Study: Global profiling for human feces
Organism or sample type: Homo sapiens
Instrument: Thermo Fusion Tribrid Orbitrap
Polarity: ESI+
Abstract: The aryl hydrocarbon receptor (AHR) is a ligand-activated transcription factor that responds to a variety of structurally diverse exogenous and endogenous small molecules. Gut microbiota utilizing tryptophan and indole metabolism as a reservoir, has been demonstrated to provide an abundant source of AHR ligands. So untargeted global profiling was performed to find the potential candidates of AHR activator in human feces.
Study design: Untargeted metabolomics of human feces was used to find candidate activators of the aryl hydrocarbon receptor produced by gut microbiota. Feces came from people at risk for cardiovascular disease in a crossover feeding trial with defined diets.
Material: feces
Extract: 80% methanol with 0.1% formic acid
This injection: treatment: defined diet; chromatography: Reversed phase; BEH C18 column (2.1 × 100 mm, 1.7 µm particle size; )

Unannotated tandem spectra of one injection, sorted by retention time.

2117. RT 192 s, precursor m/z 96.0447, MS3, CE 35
62.091(3)
68.050(10)
78.034(22)
90.415(4)
96.045(100)

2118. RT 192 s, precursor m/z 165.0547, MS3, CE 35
71.477(44)
84.959(48)
148.172(100)
165.056(58)

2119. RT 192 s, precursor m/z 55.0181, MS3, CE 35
50.422(100)
52.068(92)

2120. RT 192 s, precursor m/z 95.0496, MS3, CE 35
50.965(73)
51.624(90)
51.674(84)
52.817(83)
52.911(80)
54.853(84)
55.225(98)
61.989(80)
62.232(83)
62.965(75)
63.572(91)
64.371(98)
66.882(79)
67.133(85)
78.990(84)
79.402(100)
79.906(65)
81.222(84)
81.486(96)
81.543(96)
86.217(84)
86.231(83)
92.507(87)

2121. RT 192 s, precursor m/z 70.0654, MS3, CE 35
51.996(4)
59.044(5)
60.396(4)
61.104(4)
63.503(4)
66.671(4)
66.698(4)
70.065(100)

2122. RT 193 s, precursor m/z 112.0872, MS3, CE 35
70.065(100)
91.127(18)

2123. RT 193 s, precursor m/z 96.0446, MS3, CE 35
50.961(42)
51.963(39)
53.333(41)
53.353(50)
54.504(43)
55.975(53)
57.269(42)
58.971(45)
59.908(49)
62.058(42)
62.231(45)
67.116(40)
67.219(40)
67.286(46)
76.178(45)
83.459(42)
83.986(50)
90.684(46)
96.044(100)

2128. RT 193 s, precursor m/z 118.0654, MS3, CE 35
90.047(2)
91.054(75)
115.054(3)
118.065(100)

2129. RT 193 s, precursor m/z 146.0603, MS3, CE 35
78.795(3)
91.054(40)
117.058(7)
118.065(100)
128.861(3)
146.061(5)

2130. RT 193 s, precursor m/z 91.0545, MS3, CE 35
53.643(2)
57.375(2)
63.023(5)
65.039(56)
89.039(16)
91.054(100)

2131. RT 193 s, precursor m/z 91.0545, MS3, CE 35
60.858(6)
65.039(55)
80.035(7)
91.054(100)

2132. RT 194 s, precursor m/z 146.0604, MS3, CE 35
52.560(21)
58.581(19)
72.561(18)
76.105(22)
128.050(52)
146.061(100)

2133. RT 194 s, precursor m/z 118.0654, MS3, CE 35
91.055(60)
118.065(100)

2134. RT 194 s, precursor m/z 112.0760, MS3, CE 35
55.055(24)
56.050(19)
63.561(16)
67.055(19)
69.034(100)
77.503(16)
84.081(33)
100.652(18)
112.076(20)

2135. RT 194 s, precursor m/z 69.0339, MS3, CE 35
59.888(99)
63.595(100)

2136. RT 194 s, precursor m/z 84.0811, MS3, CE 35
77.762(29)
84.081(100)

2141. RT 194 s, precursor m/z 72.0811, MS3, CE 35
55.055(10)
56.050(14)
57.058(17)
70.065(21)
72.081(100)

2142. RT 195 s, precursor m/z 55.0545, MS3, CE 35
50.075(100)

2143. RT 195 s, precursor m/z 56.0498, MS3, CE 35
56.050(100)

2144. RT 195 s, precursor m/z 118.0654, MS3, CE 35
50.714(2)
58.762(2)
68.530(2)
89.039(2)
90.047(4)
91.054(87)
115.056(4)
118.065(100)

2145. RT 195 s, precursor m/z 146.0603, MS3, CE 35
50.846(2)
54.328(2)
73.038(2)
91.054(38)
96.235(2)
117.058(7)
118.065(100)
146.059(4)

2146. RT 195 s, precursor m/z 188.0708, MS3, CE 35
101.191(43)
148.171(61)
178.269(100)

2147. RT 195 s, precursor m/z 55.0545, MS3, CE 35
53.244(100)

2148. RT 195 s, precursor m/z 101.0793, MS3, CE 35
67.549(96)
101.080(100)

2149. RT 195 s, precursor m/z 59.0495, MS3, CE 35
51.413(88)
51.464(85)
52.961(84)
53.081(84)
56.473(74)
56.678(100)

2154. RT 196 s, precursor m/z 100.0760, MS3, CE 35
55.055(9)
56.050(47)
74.332(5)
79.410(4)
82.066(12)
83.517(5)
100.076(100)

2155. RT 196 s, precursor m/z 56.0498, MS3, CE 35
55.466(17)
56.050(100)

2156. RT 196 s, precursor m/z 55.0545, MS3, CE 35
51.045(85)
51.571(100)
52.542(78)

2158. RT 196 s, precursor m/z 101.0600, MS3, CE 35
50.908(25)
55.055(100)

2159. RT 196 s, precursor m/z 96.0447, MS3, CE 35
58.238(76)
68.049(81)
96.045(100)
